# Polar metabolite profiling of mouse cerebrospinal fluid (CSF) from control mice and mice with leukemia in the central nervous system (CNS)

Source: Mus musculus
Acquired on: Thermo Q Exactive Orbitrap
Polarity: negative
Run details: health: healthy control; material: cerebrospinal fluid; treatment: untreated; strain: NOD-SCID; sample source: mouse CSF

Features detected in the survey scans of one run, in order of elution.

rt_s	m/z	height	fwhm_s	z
721	333.028	4.4e5	17	-
721	231.051	4.3e5	16	-
722	204.999	1.3e6	16	-
724	219.015	1.3e6	14	-
724	246.062	6.8e5	13	-
724	89.010	4.2e5	6	-
726	272.919	4.5e5	8	-
727	100.040	2.8e6	100	1
727	305.052	1.9e6	68	1
727	98.967	1.9e6	191	-
727	153.990	8.1e5	13	-
727	243.051	6.3e5	26	-
727	135.025	6.1e5	11	-
727	88.040	5.9e5	157	-
727	274.057	5.1e5	23	-
727	191.009	5.0e5	11	-
727	270.992	4.7e5	15	-
727	163.061	4.6e5	131	-
727	236.938	4.3e5	8	-
729	89.024	5.2e6	13	-
729	363.038	3.2e6	34	1
729	98.956	1.5e6	10	-
729	170.010	1.3e6	45	-
729	216.910	1.3e6	13	-
729	196.924	9.5e5	8	-
729	306.998	8.8e5	11	-
729	285.988	7.2e5	11	-
729	203.020	6.9e5	26	-
729	154.996	5.7e5	16	-
730	306.986	5.5e6	3	1
730	407.028	4.3e6	8	1
730	304.982	3.2e6	10	-
730	393.012	2.0e6	3	-
730	492.933	1.9e6	3	1
730	186.005	1.6e6	16	-
730	379.033	1.5e6	14	1
730	422.026	1.5e6	3	-
730	257.982	1.5e6	4	-
730	318.047	1.4e6	20	-
730	335.007	1.3e6	3	-
730	406.032	1.2e6	7	-
730	142.015	1.1e6	31	-
730	118.942	1.0e6	13	-
730	197.978	9.6e5	16	-
730	350.042	9.5e5	14	-
730	259.985	7.4e5	5	-
730	378.037	4.3e5	8	-
730	321.027	4.3e5	5	-
730	377.018	4.2e5	5	-
732	212.989	1.3e6	15	-
732	391.033	1.2e6	9	1
732	388.033	8.7e5	11	-
732	191.029	8.5e5	13	-
732	362.042	8.0e5	33	-
732	153.991	7.7e5	10	-
732	288.987	7.7e5	9	-
732	191.013	7.5e5	13	-
732	112.012	7.2e5	16	-
732	293.052	7.2e5	18	-
732	135.025	5.4e5	18	-
732	408.047	5.4e5	14	-
733	409.044	2.3e6	13	1
734	294.994	1.7e6	18	-
734	422.039	1.1e6	11	-
734	174.041	8.3e5	16	-
734	438.034	6.5e5	10	-
734	231.000	5.6e5	8	-
734	440.050	5.6e5	9	1
734	254.982	4.6e5	13	-
734	293.997	4.4e5	16	-
735	125.024	2.0e6	95	-
735	362.993	1.6e6	3	1
735	271.010	1.0e6	17	1
735	153.991	8.0e5	6	-
735	257.982	7.3e5	3	-
735	421.043	4.2e5	11	-
737	231.015	3.4e6	13	1
737	221.030	3.1e6	14	1
737	380.084	1.1e6	12	1
737	367.053	6.8e5	21	-
737	460.901	6.8e5	48	-
737	372.972	5.0e5	13	-
737	156.996	4.4e5	56	-
738	449.058	2.0e6	11	1
738	205.035	1.4e6	15	-
738	154.004	9.0e5	13	-
738	217.035	8.8e5	53	-
738	169.014	6.1e5	44	-
738	137.036	5.7e5	201	-
738	316.032	4.9e5	14	-
740	366.068	8.0e5	12	1
740	335.026	6.3e5	16	1
740	404.028	6.0e5	17	1
740	208.018	5.9e5	18	-
742	244.046	1.5e6	13	-
742	197.978	1.0e6	21	-
742	142.051	7.1e5	135	-
742	431.048	4.9e5	21	-
742	388.966	4.4e5	11	-
743	319.031	5.0e6	15	-
743	100.986	2.1e6	10	-
743	80.012	9.6e5	8	-
743	154.003	7.0e5	16	-
743	122.991	5.1e5	63	-
743	164.057	4.5e5	60	-
744	310.989	1.6e6	13	1
744	315.036	6.0e5	44	-
745	249.025	2.6e6	13	1
745	215.020	2.4e6	21	1
745	156.001	5.1e5	60	-
745	130.051	5.0e5	353	-
745	119.035	4.9e5	77	-
745	309.992	4.6e5	15	-
745	153.019	4.3e5	39	-
746	362.994	3.8e6	3	1
746	426.938	2.7e6	3	1
746	275.013	2.0e6	5	1
746	416.947	1.5e6	4	-
746	259.985	1.3e6	3	-
746	350.976	1.1e6	3	1
746	276.988	6.9e5	4	-
746	321.985	5.0e5	6	-
746	333.019	4.5e5	8	-
747	257.982	3.6e6	3	1
747	116.983	3.6e6	15	-
747	321.001	9.1e5	305	-
747	153.991	8.0e5	15	-
747	270.011	7.9e5	13	-
747	110.991	6.9e5	64	-
747	90.971	5.7e5	18	-
747	313.020	5.2e5	20	-
747	497.058	4.7e5	22	-
748	362.074	3.4e6	13	1
748	249.045	2.3e6	13	1
748	390.069	1.8e6	14	1
748	338.045	1.1e6	13	-
748	197.996	9.4e5	40	-
748	380.053	7.5e5	19	-
748	96.977	5.4e5	250	-
748	288.036	4.8e5	32	-
748	144.997	4.3e5	209	-
750	80.965	1.6e6	265	-
750	453.089	8.6e5	25	1
750	239.020	7.2e5	12	-
750	197.009	6.1e5	18	-
750	160.062	6.0e5	35	-
750	163.113	5.2e5	292	-
750	300.036	4.5e5	47	-
751	351.038	3.6e6	40	-
751	313.004	2.0e6	29	-
751	197.978	1.0e6	19	-
751	237.025	1.0e6	11	-
751	229.959	8.7e5	60	-
751	421.063	8.3e5	17	-
751	333.047	7.8e5	34	-
751	321.047	7.7e5	25	-
751	382.063	7.5e5	11	-
751	312.008	5.7e5	26	-
751	357.047	5.0e5	34	-
751	346.079	4.8e5	9	-
751	373.042	4.7e5	31	-
751	343.031	4.5e5	36	-
753	377.037	5.0e5	21	-
754	432.127	1.0e6	13	-
755	89.024	5.0e6	115	-
755	199.991	1.1e6	108	-
755	154.996	8.8e5	39	-
755	135.986	5.8e5	52	-
755	177.004	4.7e5	37	-
755	247.010	4.3e5	15	-
756	335.062	3.5e6	14	1
756	108.004	2.3e6	56	-
756	136.994	1.6e6	60	-
756	458.903	1.3e6	47	-
756	289.029	7.7e5	352	-
756	393.068	5.8e5	33	-
756	241.036	4.2e5	14	-
758	291.036	1.5e6	21	-
758	125.007	1.2e6	55	-
758	375.058	6.3e5	29	-
758	433.063	5.9e5	15	-
758	273.062	5.6e5	14	-
758	410.095	5.6e5	25	-
758	277.020	5.3e5	38	-
758	419.047	4.5e5	17	-
759	308.034	3.3e6	13	1
759	154.966	7.8e5	15	-
759	125.995	7.5e5	45	-
759	115.999	4.2e5	52	-
763	330.047	2.6e6	15	-
763	197.996	9.9e5	19	-
763	320.035	5.7e5	13	-
763	213.004	5.1e5	44	-
763	278.052	4.9e5	12	-
764	360.004	8.7e5	13	1
764	461.058	1.9e6	13	1
764	197.978	1.0e6	24	-
764	345.047	6.5e5	29	-
764	287.041	4.9e5	29	-
764	219.176	4.6e5	314	-
